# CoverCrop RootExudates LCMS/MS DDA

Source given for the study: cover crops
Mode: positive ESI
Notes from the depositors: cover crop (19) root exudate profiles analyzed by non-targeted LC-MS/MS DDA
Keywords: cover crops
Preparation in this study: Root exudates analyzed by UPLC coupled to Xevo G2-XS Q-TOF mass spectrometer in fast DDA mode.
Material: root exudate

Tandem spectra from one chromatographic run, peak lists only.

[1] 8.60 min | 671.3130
129.0977 93
133.0658 35
149.0221 37
178.1165 52
207.0651 59
216.1108 41
329.0931 57
340.1935 45
392.2846 39
421.1274 100
422.3375 45
486.2314 37
497.2302 47
498.0653 36
515.7650 37
520.3027 80
525.3277 67
534.7788 56
545.2961 49
546.8347 44
556.2515 52
568.2134 63
572.2755 40
572.9726 48
575.8861 51
589.2251 56
658.3018 44
659.6578 37

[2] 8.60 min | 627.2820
127.9616 35
133.0855 47
205.1473 39
208.0695 26
216.1046 53
285.2144 59
300.1227 39
339.1838 65
383.1985 77
387.0711 35
388.3623 36
395.0820 34
403.1684 33
409.1836 28
439.1395 39
445.3094 67
446.7454 100
455.2562 31
466.2469 29
478.2462 31
479.2513 30
497.2805 38
528.3295 58
552.2812 31
567.2555 47
586.3234 28
591.2232 27
610.4431 52

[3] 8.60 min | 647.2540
135.0831 7
149.0062 11
159.1356 7
175.1188 13
210.1548 8
260.1689 8
343.1285 10
363.1902 8
415.2760 10
416.1895 16
425.7440 12
437.1849 8
445.3210 10
468.2881 8
499.3112 8
535.3370 24
536.2698 9
541.2743 14
548.2444 11
575.2923 8
581.3210 12
601.2195 11
603.2636 39
603.2918 100
604.2755 29
604.3591 8
624.3528 12
630.4850 8

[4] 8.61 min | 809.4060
219.1038 2
238.0825 1
239.0977 2
363.1144 2
425.2438 5
477.1948 2
496.7776 3
513.2841 3
521.2043 2
523.0964 2
532.1901 3
574.2885 2
636.1030 2
646.1703 2
673.1619 2
678.3843 1
704.0029 2
731.2689 2
742.2713 2
763.3262 2
768.3669 2
787.8967 2
791.3377 1
792.4022 5
796.2859 3
800.3597 2
803.8112 3
809.4074 100

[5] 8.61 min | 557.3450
103.0787 75
161.1424 79
203.1476 48
214.1585 54
229.1660 46
230.2004 52
245.1479 49
251.1743 48
259.1112 61
267.1178 59
279.0936 56
344.1454 57
368.2065 85
375.1375 51
417.8109 72
429.3353 48
432.1385 75
442.2009 62
449.3108 49
452.9329 62
453.1289 71
469.7237 54
474.2330 92
489.3372 100
511.2999 74
513.3433 92
522.2198 49
539.2692 71

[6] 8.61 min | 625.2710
153.0979 7
235.0850 5
278.1417 7
279.2384 7
292.1737 7
293.1534 5
306.1559 9
326.0094 12
339.1981 9
362.1372 5
405.7103 6
407.8572 8
413.1157 5
414.1205 6
445.3147 100
446.3208 10
475.1641 7
505.6805 13
511.1453 6
527.3243 81
528.3209 26
544.4003 8
545.3457 16
588.3132 15
594.7845 15
617.7156 5
618.3152 10
625.2678 53

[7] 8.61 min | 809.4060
140.0764 4
153.0734 13
177.1141 5
207.0646 5
265.1059 6
304.1230 6
343.1375 7
423.2010 4
429.2016 4
511.1316 7
579.1794 5
581.2037 4
625.0004 7
630.2390 4
648.3624 11
661.2134 4
661.3815 6
687.2148 6
691.7076 7
708.2348 4
709.3829 4
719.4350 7
736.1237 4
749.0604 4
791.6905 9
793.2460 7
795.1341 8
809.4058 100

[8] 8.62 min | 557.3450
59.0564 61
114.0996 60
125.0996 46
215.0891 68
229.0572 96
233.1571 72
234.2148 47
248.1013 43
277.2076 50
321.2418 61
323.1708 50
333.9967 46
343.1307 79
365.1671 43
369.2798 63
379.1514 54
439.2653 47
457.0902 49
463.3130 51
486.2940 57
497.2179 51
505.7661 60
512.2407 98
515.2455 81
517.1915 100
517.2801 50
524.1456 76
540.2418 43

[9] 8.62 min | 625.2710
202.1329 10
207.0615 12
291.1343 9
309.2073 11
311.1597 12
338.2311 9
343.1483 10
360.1132 10
396.1758 10
402.1583 9
414.1257 16
414.1928 10
445.3163 100
446.3093 13
446.3354 12
456.3756 21
501.2567 13
502.0124 11
527.3274 77
528.3075 11
528.3285 17
540.8246 15
542.1692 10
542.2816 10
579.3839 23
585.3229 12
608.2708 23
625.2751 60

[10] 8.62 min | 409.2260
107.0684 39
133.0914 23
135.0867 46
157.9596 23
172.0322 31
195.1417 29
199.0595 40
207.0616 24
209.1674 60
223.1503 66
238.1449 28
253.1230 36
255.1056 75
260.0571 33
261.0835 24
268.9800 24
296.2697 23
327.1574 53
328.2008 25
328.2651 37
335.1173 29
339.2918 24
343.1382 25
359.1448 28
363.1035 49
369.1394 35
380.4386 38
409.2232 100

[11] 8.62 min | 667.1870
143.1069 54
190.0628 48
195.1193 60
321.1264 48
349.0469 50
363.1828 58
384.1424 67
391.1454 50
391.1727 58
430.2043 92
452.2250 54
453.1572 90
455.2381 52
501.2013 75
501.2530 60
504.3599 48
540.1415 60
563.2910 48
565.2011 75
567.2838 48
585.9766 52
593.3644 50
605.3509 54
619.9952 62
621.2257 46
622.2662 48
622.3151 58
627.2207 100

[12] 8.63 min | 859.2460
133.0814 1
184.0773 1
277.1025 1
358.2045 1
420.1512 1
456.2820 3
457.2045 1
514.5378 1
527.2578 1
551.2661 3
571.2963 1
645.1413 2
646.1343 3
656.6479 2
662.3342 2
701.2515 1
701.2774 2
753.7240 2
755.1364 2
766.9086 1
770.3310 2
785.9054 1
819.3099 2
829.8722 1
842.3113 1
842.3907 1
847.4712 2
859.2435 100

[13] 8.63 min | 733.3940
101.0610 2
126.0889 3
134.0960 3
161.1193 4
217.1196 3
263.1000 3
355.1398 4
429.1914 6
480.6775 4
482.3108 3
494.1755 3
504.4224 6
555.3149 2
583.0527 4
600.5236 3
634.7440 5
648.9784 3
651.9621 3
653.8362 7
666.3948 3
689.3295 3
693.8773 7
699.2822 3
703.9412 3
714.8868 4
717.4356 3
728.9141 3
733.3984 100

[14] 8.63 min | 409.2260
125.0662 48
133.1089 83
137.0650 51
137.0991 42
139.0607 62
156.0007 54
156.1336 43
183.1312 45
188.1418 40
193.1033 59
198.1261 61
210.1722 45
221.0853 61
223.1535 61
237.1277 45
253.1152 50
256.1430 65
263.0140 45
266.2567 46
269.1527 53
281.1496 56
284.2974 54
290.2234 64
300.1319 42
327.1532 45
348.1816 40
351.1422 45
409.2292 100

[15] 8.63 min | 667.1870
149.0315 100
207.0767 33
210.1461 32
234.1568 31
247.0978 25
265.1137 36
267.1275 28
315.1809 21
343.1151 23
347.1900 50
351.2188 21
392.2036 21
429.1373 22
487.2230 25
491.3617 44
495.3868 24
519.3406 36
551.0667 26
568.2668 24
586.3190 23
589.3589 31
610.1794 23
616.7717 25
627.1740 26
627.2647 29
627.2840 31
627.3140 28
650.3377 39

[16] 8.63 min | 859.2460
149.0247 3
251.1046 3
265.1059 4
370.0837 2
393.2364 2
453.2502 1
453.2700 3
471.3093 1
480.1853 2
495.1842 2
547.2344 2
570.1365 4
623.7443 2
625.0084 1
651.3185 2
698.3905 2
702.2202 2
702.6638 2
757.9182 1
770.3573 2
777.0793 2
778.2625 3
800.3364 2
810.4162 2
819.1442 2
841.2350 1
846.6929 1
859.2432 100

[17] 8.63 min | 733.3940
133.0905 9
229.0921 3
243.2952 6
398.2462 3
403.1355 3
411.1919 3
430.2212 3
459.2386 4
474.9883 7
509.1847 2
509.2321 2
534.1888 3
546.2639 4
555.3118 5
590.7509 3
605.4252 3
609.3214 2
618.1585 3
624.3012 6
633.8481 3
635.2758 2
641.1126 3
653.0151 5
693.2631 3
693.3385 6
704.7030 4
715.4416 3
733.4016 100

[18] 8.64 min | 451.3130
100.0768 2
111.0406 2
112.1219 2
128.0704 18
179.1393 5
182.1532 10
210.1495 100
211.1534 8
224.2082 4
242.2108 4
252.1575 7
268.1326 2
285.3053 2
343.1276 4
351.2550 3
351.2747 6
352.2481 3
369.1304 5
408.2100 2
451.3120 8

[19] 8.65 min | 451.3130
100.0735 3
111.0462 8
111.0566 3
121.0656 2
125.0998 2
128.0705 17
165.0984 4
182.1486 3
182.1581 7
193.0486 2
195.1203 4
210.1485 100
211.1535 13
224.1999 9
234.1493 2
242.2104 8
243.2164 3
252.1658 8
269.0854 3
284.2946 3
287.6968 2
332.2771 2
343.1381 4
351.2850 5
352.2463 4
369.1248 4
370.2084 3
451.3076 7

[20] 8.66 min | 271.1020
77.0404 2
95.0827 2
105.0340 58
117.0691 10
145.0680 12
171.0857 2
173.0598 100
174.0617 7
174.0704 3
230.1353 3
239.0886 6
239.1013 3
254.1221 3

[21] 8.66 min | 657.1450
114.0924 24
154.1494 41
166.1268 18
175.1073 18
207.0566 23
208.0768 20
215.0288 21
229.0382 32
229.0484 100
229.0560 32
230.0519 27
263.0974 49
317.1140 25
323.1174 35
323.1341 34
324.1234 23
343.1332 37
343.1522 59
357.1715 25
379.1846 27
380.3174 41
401.1415 41
409.1779 22
413.1183 56
435.1105 26
534.9672 24
540.2165 21
605.3149 21

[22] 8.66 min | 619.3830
173.1346 63
207.0669 56
239.1593 52
255.1033 45
277.1801 36
287.1730 35
297.1728 43
297.2049 49
305.0138 49
313.0581 43
321.6696 55
323.1331 58
343.1266 45
360.1242 55
377.1815 40
379.0994 49
413.2634 36
424.5215 39
436.6849 100
453.1224 42
536.3248 36
545.1176 39
560.3006 50
578.3344 48
579.2035 38
579.2716 43
584.2761 89
602.5125 49

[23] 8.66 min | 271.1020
77.0376 3
95.0866 7
105.0332 38
105.0392 9
115.0534 4
117.0698 13
117.0782 3
128.0630 2
145.0103 3
145.0623 12
145.0724 4
171.0862 4
173.0599 100
174.0664 10
198.1473 2
225.0756 3
239.0823 2
254.1126 7
255.1177 2

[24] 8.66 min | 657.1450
121.1032 5
171.0082 7
175.0665 4
207.0710 13
229.0458 33
229.0554 18
263.0943 13
265.1132 10
323.1235 100
324.1171 6
324.1328 17
341.2079 6
351.1563 7
356.0863 13
357.1837 4
411.1103 7
435.1019 5
469.1746 11
469.2278 13
471.0541 4
489.2144 5
503.1335 7
541.1967 6
551.7066 6
564.0665 5
616.2949 6
639.3232 8
640.3864 8

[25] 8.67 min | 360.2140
105.0308 37
105.0355 100
107.0593 22
120.0431 23
120.0826 32
121.0965 24
157.0035 22
157.0640 32
159.0460 30
160.1197 44
169.0532 42
197.0489 25
197.1516 22
207.0888 23
221.0927 25
223.1137 54
229.1563 25
230.1227 47
233.7641 24
235.1367 24
237.1263 27
241.1222 27
246.1239 30
301.1730 24
302.1273 48
342.2628 37
350.1586 39
360.2164 41

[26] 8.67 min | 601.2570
175.1030 3
175.1154 6
210.9953 3
247.0311 2
279.1297 3
323.1238 100
324.1279 10
369.1887 2

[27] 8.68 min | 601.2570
175.1078 5
182.1228 3
189.0589 2
211.0052 2
279.1459 2
303.1569 4
323.1236 100
323.1650 2
324.1284 12
337.1872 3
347.1691 2
358.1770 3
405.2620 2
428.1671 3
558.2897 3
601.2638 3

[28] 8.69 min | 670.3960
138.0969 33
152.1073 39
213.1174 11
227.1247 17
238.1809 20
246.1233 12
252.1979 100
270.2082 29
336.1790 15
382.2192 16
383.2202 12
397.2341 13
401.2069 17
401.2313 24
415.2432 11
431.1749 14
464.7713 12
469.2245 12
482.3164 48
489.3457 16
490.3429 22
496.3227 44
496.3465 36
500.3413 12
553.3384 11
572.3539 23
619.3337 17
652.3945 11

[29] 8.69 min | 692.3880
229.0599 28
261.0705 32
294.1286 47
343.1337 40
359.1162 29
364.3022 35
372.6783 45
393.2103 40
399.0682 31
425.2204 29
458.2477 41
486.3451 32
504.2893 40
517.9221 56
540.2955 30
611.2272 39
635.2334 60
646.3418 29
648.2870 46
648.3286 82
649.3176 55
651.3589 29
660.8586 60
674.4271 43
675.3159 39
676.7842 32
687.7230 100
690.4575 29

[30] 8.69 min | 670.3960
87.0435 18
152.1100 63
229.0603 21
238.1818 25
252.1903 63
252.2023 89
270.2074 17
291.1443 19
326.2410 21
371.4597 17
377.3014 16
383.2032 17
383.2189 22
404.1833 12
478.1357 12
482.3097 32
490.3468 25
496.3171 15
500.3171 15
514.3388 31
535.7853 12
562.2760 21
572.3188 20
572.3558 30
641.7918 14
652.4090 100
653.3770 23
653.4115 34

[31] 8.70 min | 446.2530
105.0680 24
117.0797 24
130.9880 26
177.0096 23
194.1227 23
235.0588 21
261.1496 26
267.1666 34
280.1731 28
281.1816 22
284.2005 21
295.1562 100
297.1801 24
299.2006 20
305.1102 22
313.2164 21
323.1314 19
323.1437 26
324.1353 30
333.1017 21
358.1495 24
361.2417 19
364.1670 42
389.2476 40
405.1618 22
406.2840 21
429.2831 29
446.2505 28

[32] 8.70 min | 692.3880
71.0912 4
161.0582 4
238.8340 3
372.1890 6
390.1502 8
439.2362 4
440.1718 3
445.9189 3
449.7577 3
450.2293 8
493.7529 4
503.0331 5
535.2435 4
551.5020 4
558.2872 7
570.6620 3
586.2438 5
602.3211 5
634.3976 3
640.7613 3
641.9825 4
647.9935 6
648.3004 11
658.2538 6
665.3508 7
674.1378 3
675.4341 3
692.3835 100

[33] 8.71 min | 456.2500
167.9848 5
201.1680 5
206.1247 7
217.1559 5
227.1411 8
229.1574 6
238.1062 6
244.1271 6
245.1552 56
259.1723 10
273.1510 61
277.1779 26
277.2024 9
287.1649 16
288.0889 6
301.1417 5
305.1793 100
331.1140 6
331.2308 6
333.1797 6
335.2137 6
337.1959 6
337.2108 13
338.0771 6
347.1905 11
365.1908 5
387.0888 7
456.2518 16

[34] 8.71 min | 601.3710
105.0694 100
147.1183 20
149.0238 26
165.0950 32
177.0928 26
177.1166 28
215.0908 20
251.1731 45
265.1073 22
269.1534 81
269.1680 53
313.1582 49
432.1570 26
433.0919 45
439.3561 28
448.1583 33
453.3228 40
455.3420 25
459.1424 24
462.1899 24
503.1524 22
559.2329 30
559.2527 39
559.7500 22
560.2482 22
561.2979 22
584.3425 32
587.6327 22

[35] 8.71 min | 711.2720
99.0478 3
149.0220 6
207.0670 18
249.1925 4
265.1034 3
305.1006 4
357.2659 10
367.1456 4
367.1631 6
413.1188 8
413.1321 4
439.1309 3
439.6858 5
453.1861 9
471.1532 3
471.1640 6
495.4485 3
539.2193 6
559.2799 4
561.1516 3
563.2029 5
570.1719 4
572.3126 3
629.1407 3
681.2562 4
693.4324 3
696.6905 6
711.2807 100

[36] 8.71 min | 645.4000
131.0940 38
193.0939 52
196.1380 41
218.1318 48
225.0117 100
235.1681 43
259.1122 51
259.1512 38
271.1374 46
317.7295 38
357.1050 42
359.2989 43
386.1897 52
392.1091 54
400.1231 48
458.2049 39
462.1970 49
465.3063 65
474.2487 39
478.0603 75
513.1949 43
527.2720 42
530.1973 48
539.8156 41
543.3715 54
554.8478 51
605.1223 55
627.9116 43

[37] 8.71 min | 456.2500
135.0889 17
217.1570 13
227.1117 12
227.1402 20
227.1507 13
229.0910 15
245.1468 19
245.1584 30
245.1673 12
255.1361 13
259.1758 17
273.1486 100
273.1641 31
277.1736 27
277.1852 35
287.1688 24
305.1706 77
305.1838 39
306.1140 8
310.0617 11
329.1826 8
333.1665 35
334.1489 10
337.1938 12
347.1998 13
393.2215 8
414.2171 11
449.2457 10

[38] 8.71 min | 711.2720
149.0225 16
207.0686 39
237.0823 20
256.1769 21
265.1190 24
281.0992 38
340.1931 14
365.8778 19
367.1442 14
374.1965 16
385.8768 18
413.1283 18
424.2234 13
467.3309 14
471.1623 22
483.9323 17
487.1559 13
533.3738 38
539.2172 16
539.2335 20
541.3209 15
550.2678 18
593.2138 14
617.6415 15
640.3094 21
643.3769 17
656.3862 13
711.2722 100

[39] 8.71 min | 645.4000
207.0623 48
225.0072 60
231.0898 32
275.1245 33
293.1589 41
305.1651 46
322.1442 29
351.1504 36
357.0863 28
363.1866 38
384.1310 32
407.1396 29
445.3009 34
455.2332 54
529.1580 43
556.9662 44
569.1945 31
570.2616 30
586.2984 30
601.2064 78
603.2922 100
604.2390 59
605.3636 28
606.2069 29
610.3292 33
622.8302 29
627.2474 46
628.4716 31

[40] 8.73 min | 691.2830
140.0507 4
207.0729 8
269.1338 4
320.1311 4
325.2073 5
336.1130 4
409.2332 6
413.1896 6
437.1465 8
454.1283 6
467.2618 4
488.3340 5
507.2509 4
515.5861 10
535.3033 4
537.2730 14
543.3176 4
547.2637 4
589.6625 4
610.0167 4
618.3372 10
628.3716 6
642.2514 4
647.3074 42
648.2982 9
664.8816 5
673.4415 6
691.2899 100

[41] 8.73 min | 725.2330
133.0912 2
237.0781 1
265.1030 2
299.2277 2
321.1712 3
355.0839 1
421.2263 2
425.2390 2
430.2044 1
433.1166 1
443.1771 3
493.0254 1
513.2578 2
552.2802 1
557.7723 2
564.2663 1
583.0632 1
593.2878 2
594.2086 1
605.2722 1
609.1997 2
610.2216 3
663.2703 2
665.2970 1
690.3255 2
694.8567 2
707.2911 1
725.2419 100

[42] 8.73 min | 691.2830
117.0957 11
319.0700 5
373.1848 6
378.1954 7
403.3317 10
413.1932 8
427.7077 8
441.2735 7
445.9107 6
454.1305 5
489.3494 29
490.3233 5
521.9221 7
543.0500 8
576.2442 6
610.9766 8
645.8165 5
647.2973 61
648.3212 15
651.2413 7
652.3439 5
657.3162 9
663.2922 8
669.3521 5
675.4008 6
678.3555 6
688.5557 7
691.2828 100

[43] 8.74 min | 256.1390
81.0753 5
82.0815 5
95.0856 11
97.1042 4
109.1050 7
123.1235 5
133.0701 5
143.0786 5
172.1023 4
180.0796 4
183.0774 4
186.0904 5
195.1082 4
196.1077 7
198.1218 9
200.1076 100
201.1106 9
208.1076 6
212.1255 6
214.1253 26
215.1262 8
222.1367 4
223.1347 8
223.1461 5
228.1745 4
238.1557 13
238.1726 7
239.1561 4

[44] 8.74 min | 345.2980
91.0514 6
91.0563 6
95.0855 4
133.1027 4
141.0715 6
147.1265 6
165.1450 4
171.1283 6
177.7827 4
181.1708 100
182.1637 4
182.1724 12
182.1902 5
187.1150 4
188.0616 4
193.1521 5
213.1321 4
231.1042 9
254.2634 4
263.2493 95
263.2645 21
264.1186 4
264.2446 10
264.2532 13
290.2420 5
304.1846 4
317.1622 4
327.2371 11

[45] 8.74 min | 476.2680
121.1049 32
122.0580 30
130.0425 24
131.0878 30
152.1036 23
203.1109 30
207.0617 24
237.1127 31
237.1380 32
269.1550 23
287.0963 23
294.2053 25
329.1122 29
349.1244 47
353.0720 27
354.1052 24
363.2909 26
370.1730 31
371.2057 41
376.2263 25
384.1387 25
385.2318 30
417.1350 23
435.1602 38
435.2048 53
458.3308 35
459.2580 59
476.2619 100

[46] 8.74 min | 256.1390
79.0572 9
81.0746 6
95.0860 16
107.0825 5
135.1155 5
146.1009 5
169.1002 5
181.0915 11
182.0996 7
184.1095 10
185.1187 17
185.1296 5
186.0860 5
186.0968 9
192.1171 5
196.1069 5
196.1158 10
199.1073 6
200.1081 100
201.1050 6
201.1132 16
212.1128 9
214.1278 35
223.1301 5
226.1601 5
238.1634 44
239.1640 5
243.1128 6

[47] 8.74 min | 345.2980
91.0543 5
118.0772 3
133.1048 3
135.1210 9
149.1284 3
163.1149 5
175.1438 3
181.1695 100
181.1818 16
182.1815 9
190.1348 3
213.1024 3
217.1513 6
218.1813 4
221.0423 3
226.2745 3
243.1439 3
246.2109 6
254.2466 3
254.2577 8
261.2426 7
263.2423 35
263.2522 92
264.2465 5
264.2640 5
305.1291 3
305.2104 5
318.0682 3

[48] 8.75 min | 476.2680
115.0575 36
147.9012 30
174.0964 30
218.0553 31
247.0680 37
250.1604 30
265.1509 36
267.1116 44
273.0881 30
274.1491 31
289.2326 45
294.1622 41
321.2012 31
334.1759 59
365.2267 31
380.2616 43
387.2279 30
394.1412 48
397.2148 41
413.3078 58
415.2314 38
421.2404 53
426.2815 30
435.1879 100
436.2083 57
439.2552 38
441.2364 31
457.2330 38

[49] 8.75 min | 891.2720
161.0617 2
265.1074 4
265.1277 2
275.1447 2
413.1172 2
453.1519 2
461.1316 2
484.1118 3
487.0021 2
491.2284 2
505.3396 2
516.1446 3
550.2503 3
557.2624 3
587.1942 2
605.2217 2
625.2375 4
658.3500 5
671.8441 3
707.0503 2
749.9923 2
796.9382 2
824.2078 3
840.8132 2
851.2948 2
857.1345 2
862.8107 3
891.2672 100

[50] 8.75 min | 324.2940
81.0736 2
83.0863 12
95.0829 9
109.1061 2
209.1357 2
224.2305 7
224.2445 3
225.2397 2
242.2482 100
242.2822 2
243.2503 12
251.0248 2
284.1948 3
284.2072 6
307.1392 3

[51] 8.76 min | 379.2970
86.0944 8
91.0550 7
100.1082 16
152.1461 52
162.0945 10
165.0894 10
175.1147 8
180.1385 100
181.1387 12
195.1196 9
197.1776 9
205.1165 7
211.1050 8
233.1218 9
251.1090 15
251.1376 8
257.0977 11
259.1143 7
279.1282 11
279.2106 7
279.2534 21
280.2396 16
285.1149 8
293.1770 8
297.2522 8
317.1782 8
338.1879 8
379.2932 27
